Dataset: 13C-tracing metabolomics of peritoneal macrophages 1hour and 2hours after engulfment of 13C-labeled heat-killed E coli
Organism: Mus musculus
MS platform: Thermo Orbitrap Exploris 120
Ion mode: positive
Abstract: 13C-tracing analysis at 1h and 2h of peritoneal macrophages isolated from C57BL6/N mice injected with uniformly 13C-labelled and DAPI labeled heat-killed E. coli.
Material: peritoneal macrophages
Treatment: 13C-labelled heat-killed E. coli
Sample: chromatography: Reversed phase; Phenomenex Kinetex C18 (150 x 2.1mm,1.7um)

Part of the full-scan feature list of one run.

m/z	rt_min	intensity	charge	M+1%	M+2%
82.945	3.69	4.6e4	-	-	-
98.325	3.69	4.1e4	-	-	-
344.866	3.69	4.1e4	-	-	-
430.914	3.69	8.3e5	-	-	-
116.144	3.69	7.7e5	1	7	-
326.877	3.69	3.4e5	1	16	-
793.526	3.69	3.1e5	1	54	22
566.889	3.69	3.0e5	-	-	-
162.907	3.69	2.8e5	-	-	-
229.137	3.69	2.0e5	-	-	-
530.839	3.69	1.5e5	-	-	-
141.102	3.69	1.4e5	-	-	-
473.318	3.69	1.2e5	-	-	-
243.942	3.69	1.1e5	-	-	-
702.864	3.69	1.0e5	-	-	-
792.609	3.69	9.8e4	-	-	-
368.425	3.69	9.6e4	-	-	-
520.810	3.69	8.6e4	-	-	-
692.835	3.69	8.6e4	-	-	-
412.853	3.69	8.4e4	-	-	-
490.869	3.69	7.2e4	-	-	-
861.531	3.69	6.9e4	-	-	-
865.496	3.69	6.3e4	-	-	-
770.851	3.69	5.8e4	-	-	-
105.954	3.69	4.5e4	-	-	-
362.926	3.69	1.0e6	1	6	-
731.492	3.69	7.2e5	1	55	13
176.143	3.69	6.5e5	1	16	-
498.901	3.69	5.4e5	-	-	-
352.898	3.69	3.6e5	-	-	-
420.885	3.69	3.6e5	-	-	-
416.373	3.69	3.2e5	1	21	-
488.873	3.69	2.6e5	-	-	-
184.889	3.69	2.2e5	-	-	-
736.544	3.69	2.2e5	1	56	-
252.876	3.69	2.1e5	-	-	-
409.272	3.69	2.0e5	1	30	-
320.864	3.69	1.9e5	-	-	-
148.112	3.69	1.9e5	-	-	-
388.342	3.69	1.8e5	-	-	-
121.966	3.69	1.7e5	-	-	-
634.876	3.69	1.7e5	-	-	-
766.538	3.69	1.5e5	1	46	-
556.860	3.69	1.5e5	-	-	-
624.848	3.69	1.4e5	-	-	-
764.576	3.69	1.3e5	1	57	-
843.515	3.69	1.2e5	1	56	-
125.071	3.69	1.1e5	-	-	-
750.560	3.69	1.0e5	1	39	-
178.159	3.69	1.0e5	-	-	-
103.956	3.69	8.8e4	-	-	-
452.823	3.69	8.4e4	-	-	-
848.538	3.69	8.0e4	-	-	-
298.882	3.69	7.2e4	-	-	-
701.532	3.69	6.2e4	-	-	-
167.118	3.69	5.9e4	-	-	-
777.561	3.69	5.8e4	-	-	-
178.123	3.69	5.5e4	-	-	-
78.835	3.69	5.2e4	-	-	-
909.547	3.69	5.1e4	-	-	-
100.059	3.69	4.9e4	-	-	-
666.815	3.69	4.8e4	-	-	-
728.561	3.69	4.6e4	-	-	-
204.175	3.69	4.6e4	-	-	-
108.068	3.69	4.5e4	-	-	-
166.123	3.69	4.0e4	-	-	-
774.542	3.70	3.9e5	1	55	-
218.920	3.70	3.8e5	-	-	-
136.112	3.70	3.4e5	-	-	-
164.143	3.70	2.5e5	-	-	-
242.925	3.70	1.8e5	-	-	-
194.118	3.70	1.5e5	-	-	-
174.128	3.70	1.5e5	-	-	-
838.560	3.70	1.4e5	1	56	-
123.964	3.70	1.2e5	-	-	-
223.180	3.70	1.2e5	-	-	-
779.070	3.70	1.1e5	2	98	-
118.123	3.70	9.8e4	-	-	-
342.869	3.70	8.8e4	-	-	-
410.856	3.70	8.1e4	-	-	-
190.159	3.70	7.6e4	-	-	-
192.138	3.70	7.5e4	-	-	-
546.831	3.70	7.0e4	-	-	-
86.097	3.70	6.6e4	-	-	-
214.141	3.70	6.3e4	-	-	-
550.045	3.70	6.3e4	-	-	-
480.841	3.70	5.4e4	-	-	-
135.067	3.70	5.2e4	-	-	-
819.515	3.70	5.2e4	-	-	-
701.410	3.70	2.6e5	1	52	-
900.571	3.70	1.8e5	1	56	-
790.537	3.70	1.4e5	-	-	-
722.510	3.70	1.2e5	-	-	-
108.081	3.70	1.1e5	-	-	-
788.521	3.70	9.4e4	-	-	-
158.096	3.70	9.3e4	-	-	-
740.522	3.70	8.0e4	1	48	-
119.082	3.70	7.7e4	-	-	-
818.568	3.70	7.4e4	-	-	-
535.370	3.70	6.6e4	3	78	-
762.593	3.70	6.4e4	-	-	-
810.527	3.70	6.1e4	-	-	-
206.894	3.70	6.0e4	-	-	-
105.043	3.70	5.2e4	-	-	-
378.900	3.70	5.1e4	-	-	-
339.289	3.70	4.9e4	-	-	-
141.066	3.70	4.4e4	-	-	-
858.525	3.70	4.4e4	-	-	-
118.086	3.71	7.0e5	-	-	-
140.068	3.71	6.7e5	-	-	-
784.586	3.71	6.3e5	-	-	-
249.915	3.71	2.5e5	-	-	-
413.885	3.71	2.1e5	-	-	-
836.617	3.71	2.1e5	-	-	-
345.898	3.71	2.0e5	-	-	-
835.667	3.71	1.7e5	1	57	-
793.547	3.71	1.6e5	-	-	-
317.903	3.71	1.6e5	-	-	-
834.526	3.71	1.3e5	-	-	-
792.590	3.71	1.3e5	-	-	-
481.872	3.71	1.2e5	-	-	-
748.526	3.71	1.1e5	-	-	-
770.607	3.71	1.1e5	-	-	-
76.039	3.71	1.0e5	-	-	-
100.063	3.71	7.9e4	-	-	-
121.064	3.71	7.8e4	-	-	-
790.571	3.71	7.4e4	-	-	-
740.557	3.71	7.0e4	-	-	-
78.287	3.71	6.8e4	-	-	-
80.618	3.71	5.9e4	-	-	-
833.085	3.71	5.3e4	-	-	-
838.629	3.71	5.0e4	-	-	-
84.286	3.71	4.9e4	-	-	-
90.507	3.71	8.5e5	-	-	-
734.570	3.71	5.6e5	1	51	10
813.685	3.71	4.6e5	1	50	20
812.544	3.71	3.7e5	1	64	-
222.954	3.71	3.0e5	-	-	-
277.910	3.71	2.3e5	-	-	-
787.606	3.71	2.1e5	-	-	-
78.175	3.71	2.0e5	-	-	-
718.539	3.71	1.8e5	1	41	-
397.325	3.71	1.7e5	-	-	-
816.590	3.71	1.3e5	-	-	-
818.606	3.71	1.3e5	-	-	-
811.669	3.71	1.0e5	-	-	-
778.575	3.71	1.0e5	-	-	-
335.869	3.71	9.0e4	-	-	-
216.150	3.72	1.0e6	-	-	-
221.201	3.72	7.1e5	-	-	-
242.165	3.72	6.8e5	-	-	-
270.197	3.72	5.6e5	-	-	-
306.895	3.72	4.1e5	-	-	-
744.591	3.72	1.8e5	1	48	-
202.159	3.72	1.1e5	-	-	-
760.587	3.72	5.7e5	-	-	-
187.981	3.72	4.0e5	-	-	-
785.589	3.72	3.5e5	-	-	-
238.907	3.72	3.1e5	-	-	-
352.793	3.72	2.6e5	-	-	-
240.903	3.72	1.7e5	-	-	-
92.504	3.73	9.5e5	-	-	-
315.929	3.73	6.4e5	-	-	-
120.526	3.73	5.5e5	-	-	-
221.994	3.73	3.3e5	-	-	-
92.005	3.73	2.9e5	-	-	-
142.987	3.73	2.8e5	-	-	-
298.966	3.73	2.6e5	-	-	-
74.531	3.73	2.5e5	-	-	-
482.361	3.73	2.4e5	-	-	-
343.924	3.73	2.4e5	-	-	-
359.877	3.73	2.3e5	-	-	-
88.004	3.73	2.2e5	-	-	-
331.916	3.73	2.1e5	-	-	-
768.591	3.73	2.0e5	-	-	-
507.729	3.73	1.8e5	-	-	-
381.330	3.73	1.6e5	-	-	-
100.957	3.73	1.3e5	-	-	-
224.989	3.73	8.4e5	-	-	-
354.932	3.73	7.0e5	1	21	-
121.023	3.73	6.1e5	-	-	-
114.558	3.73	6.1e5	-	-	-
78.999	3.73	6.0e5	-	-	-
83.536	3.73	4.2e5	-	-	-
182.022	3.73	4.2e5	-	-	-
383.789	3.73	4.2e5	-	-	-
152.047	3.73	3.9e5	-	-	-
176.952	3.73	3.5e5	-	-	-
284.911	3.73	3.5e5	-	-	-
422.275	3.73	3.1e5	-	-	-
208.015	3.73	3.0e5	-	-	-
74.032	3.73	3.0e5	-	-	-
70.991	3.73	2.7e5	-	-	-
79.997	3.73	2.7e5	-	-	-
317.925	3.73	2.6e5	-	-	-
101.009	3.73	2.6e5	-	-	-
128.019	3.73	2.5e5	-	-	-
210.013	3.73	2.4e5	-	-	-
336.908	3.73	2.4e5	-	-	-
435.733	3.73	2.3e5	-	-	-
